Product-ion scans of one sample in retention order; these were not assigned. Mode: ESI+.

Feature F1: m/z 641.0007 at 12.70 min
157.055 17
214.918 42
228.936 21
230.890 26
254.932 19
295.922 20
318.794 24
326.968 22
338.286 23
372.820 24
464.778 16
530.362 17
554.660 16
571.323 21
573.414 28
602.024 100
622.024 27
630.949 18

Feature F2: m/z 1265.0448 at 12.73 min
186.975 14
231.902 24
305.920 13
314.876 14
368.843 11
482.783 12
621.913 12
622.010 26
622.075 17
643.996 100
644.040 84
644.939 12
644.993 19
645.047 19
839.022 18
863.524 13
1125.295 14
1221.885 12

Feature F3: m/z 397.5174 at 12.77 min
111.968 8
113.958 8
115.958 100
116.967 17
121.993 8
131.971 11
133.970 29
177.980 13
208.926 9
277.961 12
291.927 8
298.945 9
316.979 18
328.977 12
331.960 10
335.978 9
347.991 13
374.923 10

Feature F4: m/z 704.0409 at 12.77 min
170.088 10
215.915 10
282.888 11
348.901 11
473.920 11
476.864 13
482.960 12
501.071 10
503.669 10
540.644 14
571.701 12
602.015 12
622.021 13
644.009 100
644.992 20
645.027 20
646.057 12
681.543 12

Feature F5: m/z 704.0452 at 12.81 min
121.044 10
366.800 11
375.178 11
392.805 13
418.738 9
425.883 10
537.379 10
550.703 13
562.743 14
601.994 9
622.003 10
637.758 10
640.986 12
644.005 100
644.092 12
644.992 10
645.995 15
684.573 9

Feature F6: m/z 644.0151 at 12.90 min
174.897 34
205.087 29
275.808 30
357.195 28
424.864 34
432.908 27
455.956 40
456.703 28
517.979 35
535.617 33
552.663 26
562.408 30
562.969 29
598.933 27
602.017 100
619.949 26
637.956 56
640.986 34

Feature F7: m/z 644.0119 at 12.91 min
150.994 46
214.986 58
234.931 61
248.977 40
371.200 38
392.815 40
430.245 38
434.474 47
437.410 52
478.000 65
479.999 42
538.697 36
562.023 58
601.853 37
601.986 90
602.021 100
640.965 41
641.844 50

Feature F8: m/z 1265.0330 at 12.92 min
356.080 10
404.817 12
521.107 12
598.009 15
621.989 11
622.027 14
643.906 17
644.000 100
644.340 17
645.009 13
645.934 11
721.982 10
810.287 18
847.562 15
875.637 11
882.286 10
894.087 14
1076.322 10

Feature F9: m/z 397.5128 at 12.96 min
115.960 100
133.971 45
157.001 22
185.939 22
204.896 27
209.979 19
229.922 28
230.952 25
277.977 64
295.986 40
298.982 25
307.983 30
308.961 22
311.142 22
333.861 20
337.991 20
338.751 27
348.116 22

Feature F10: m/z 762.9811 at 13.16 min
250.944 16
437.978 16
478.054 17
502.017 19
518.051 19
554.693 20
602.017 77
622.016 26
646.928 18
677.959 69
678.955 25
692.715 19
695.973 58
705.978 20
717.941 18
721.954 100
722.955 16
739.997 27

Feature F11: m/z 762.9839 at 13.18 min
140.068 14
402.209 15
455.959 15
540.006 13
540.873 14
584.032 15
602.067 17
617.974 16
622.077 34
677.941 36
678.014 100
695.926 15
696.013 18
720.047 18
722.036 51
722.953 16
723.019 27
740.006 39

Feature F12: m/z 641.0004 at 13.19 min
300.863 15
328.821 18
348.165 15
362.818 12
476.806 17
502.322 16
540.008 15
545.717 16
558.830 21
581.829 17
581.997 22
601.932 21
602.024 100
602.102 30
603.026 13
604.019 14
637.824 12
640.994 21

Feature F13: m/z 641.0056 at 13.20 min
202.866 26
288.929 19
318.745 21
466.717 18
470.854 10
474.745 12
501.990 11
514.678 14
542.420 9
579.709 29
581.988 17
599.967 11
601.950 39
602.008 100
602.982 13
603.028 26
610.235 11
622.947 21

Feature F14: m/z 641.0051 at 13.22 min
196.906 10
288.849 6
365.846 7
404.761 9
455.970 7
459.343 7
485.849 8
505.672 11
506.765 10
520.867 8
580.991 9
581.947 5
581.999 6
582.041 6
601.986 19
602.038 100
603.026 15

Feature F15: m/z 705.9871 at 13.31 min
347.977 8
436.968 8
437.946 8
519.987 11
541.977 9
551.310 13
602.007 26
602.923 8
603.012 16
605.664 11
619.877 9
619.960 8
622.030 13
643.935 14
643.995 100
644.995 15
666.936 9
685.983 9

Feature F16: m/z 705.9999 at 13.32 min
466.948 7
478.027 6
481.164 10
540.824 8
552.354 15
562.935 10
581.864 10
602.026 56
620.783 10
621.717 9
623.119 8
643.999 100
644.208 9
644.997 31
656.250 11
661.999 9
665.945 15
685.920 9

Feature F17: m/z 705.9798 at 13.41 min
288.894 6
338.409 8
435.993 6
491.937 6
581.890 9
581.977 6
602.032 6
610.622 10
643.833 6
644.046 100
644.840 8
644.921 6
644.981 11
645.065 18
646.049 7
646.208 9
685.853 8
705.982 40

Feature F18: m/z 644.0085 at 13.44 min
109.998 10
244.918 8
291.110 9
327.088 12
415.010 10
426.927 10
431.945 10
453.994 12
456.007 11
489.064 8
541.011 10
562.031 10
582.052 14
601.918 9
602.017 24
602.072 8
603.034 12
644.013 100

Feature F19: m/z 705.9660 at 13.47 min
342.850 9
351.884 10
377.961 9
394.022 13
406.793 9
572.761 8
580.705 11
600.864 10
622.008 8
622.911 10
643.932 17
643.995 100
644.091 47
644.253 8
644.987 27
689.966 12
690.283 14
705.957 62

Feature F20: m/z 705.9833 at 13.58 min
226.761 8
250.980 17
411.930 9
427.762 7
455.996 11
526.918 9
540.016 9
543.937 8
562.024 8
602.036 42
603.034 6
618.714 12
621.860 14
622.046 13
644.011 100
644.067 21
645.019 12
666.994 7

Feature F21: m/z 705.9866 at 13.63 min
333.036 8
340.232 8
428.822 10
443.544 6
518.026 11
546.560 5
569.801 5
583.029 7
601.943 7
602.038 28
622.060 13
642.945 5
644.026 100
644.089 10
668.911 5
685.982 11
704.004 5
705.993 37

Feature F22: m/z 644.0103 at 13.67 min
188.008 13
288.934 11
391.960 9
393.956 13
436.877 11
470.698 8
517.980 14
539.994 13
541.904 12
562.012 11
582.013 14
582.057 10
602.020 100
603.064 11
615.965 9
639.970 12
641.006 8
644.016 81

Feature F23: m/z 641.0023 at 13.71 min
293.314 26
294.032 34
358.939 37
492.715 17
512.808 20
531.163 19
542.030 32
553.084 17
582.017 21
602.015 100
603.026 32
603.068 19
604.033 16
617.990 21
619.948 18
621.478 14
622.026 20
640.997 22

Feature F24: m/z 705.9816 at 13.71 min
458.827 9
492.690 13
518.052 12
523.772 8
542.777 9
547.513 14
582.016 9
602.040 57
602.099 18
603.039 21
611.786 9
622.059 9
637.063 11
644.021 84
645.012 10
661.964 10
667.001 12
705.984 100

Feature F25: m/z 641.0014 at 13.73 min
181.007 26
264.920 19
287.765 23
332.826 18
381.179 17
393.971 20
422.950 28
448.406 26
455.984 28
477.995 18
480.696 16
503.651 18
519.998 17
601.946 22
601.991 100
602.107 28
603.021 29
641.002 17

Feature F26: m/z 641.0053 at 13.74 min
286.790 9
310.990 8
394.904 11
409.886 6
440.428 8
456.005 6
479.981 6
517.995 7
523.731 10
538.017 9
539.823 9
540.126 10
567.717 7
576.024 7
602.019 100
602.063 24
603.028 7
641.003 35

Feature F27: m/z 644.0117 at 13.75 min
202.972 6
296.952 7
329.959 7
406.799 7
411.176 6
517.997 6
564.007 6
582.007 8
600.816 10
601.969 7
602.015 56
602.117 10
603.024 17
619.957 8
619.996 6
639.958 10
640.998 8
644.010 100

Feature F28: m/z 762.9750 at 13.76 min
140.069 15
270.887 17
287.841 14
322.221 11
415.981 13
432.175 13
435.982 15
516.707 11
540.023 12
582.041 20
602.017 16
622.032 40
633.986 12
675.978 20
677.960 100
695.975 59
721.941 15
739.958 35

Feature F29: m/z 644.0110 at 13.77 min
214.922 6
268.989 5
300.833 9
304.124 11
310.891 7
372.844 6
393.962 9
398.223 8
404.812 6
428.701 6
455.007 13
455.977 10
476.385 7
562.023 11
582.025 8
602.018 30
619.949 5
644.003 100

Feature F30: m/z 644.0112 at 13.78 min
184.962 10
256.928 8
329.957 11
420.844 11
455.991 12
464.872 8
469.181 8
475.997 10
477.969 7
491.740 9
538.074 7
539.994 11
562.017 11
582.012 8
582.041 9
602.022 48
619.989 8
644.004 100

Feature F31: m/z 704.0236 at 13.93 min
444.790 12
454.704 13
475.984 6
480.722 22
519.981 9
549.807 10
581.999 7
593.561 13
599.921 8
602.009 66
639.987 15
643.916 5
643.992 100
644.997 16
647.343 5
650.134 5
655.983 8
685.954 16

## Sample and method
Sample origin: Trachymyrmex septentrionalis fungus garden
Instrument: maXis
Sample: extract: DCM:MeOH 2:1; method: C18 UHPLC, maXis Q-TOF ESI; material: fungus garden
Title: 20180213 NSF FGA metadata MassIVE
Keywords: Fungus-growing Ants, Trachymyrmex septentrionalis
Accession: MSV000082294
